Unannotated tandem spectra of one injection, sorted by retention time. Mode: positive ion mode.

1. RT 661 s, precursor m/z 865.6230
{"mz": [133.0860, 865.6237], "y": [1, 100]}

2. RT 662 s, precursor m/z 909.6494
{"mz": [909.6505], "y": [100]}

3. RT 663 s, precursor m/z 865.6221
{"mz": [133.0884, 865.6221], "y": [2, 100]}

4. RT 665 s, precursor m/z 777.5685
{"mz": [177.1117, 184.0737, 775.5440, 777.5694], "y": [1, 1, 1, 100]}

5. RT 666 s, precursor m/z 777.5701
{"mz": [777.3436, 777.5700], "y": [1, 100]}

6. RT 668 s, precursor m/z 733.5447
{"mz": [731.5329, 733.5441], "y": [1, 100]}

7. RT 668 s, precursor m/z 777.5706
{"mz": [777.5701], "y": [100]}

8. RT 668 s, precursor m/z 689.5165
{"mz": [687.5010, 689.5184], "y": [2, 100]}

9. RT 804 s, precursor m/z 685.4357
{"mz": [307.2627, 685.4339], "y": [5, 100]}

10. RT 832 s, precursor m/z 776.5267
{"mz": [283.2627, 284.2686, 285.2682, 377.2150, 776.5256], "y": [54, 9, 5, 6, 100]}

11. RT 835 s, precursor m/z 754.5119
{"mz": [283.2645, 284.2667, 754.5119], "y": [45, 14, 100]}

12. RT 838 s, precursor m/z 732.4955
{"mz": [283.2621, 284.2651, 285.2687, 732.4933], "y": [51, 11, 5, 100]}

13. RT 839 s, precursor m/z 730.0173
{"mz": [255.2364, 283.2611, 284.2648], "y": [5, 100, 20]}

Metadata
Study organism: Homo sapiens
Acquired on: maXis
This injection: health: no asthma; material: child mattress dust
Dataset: Mattress Dust
Repository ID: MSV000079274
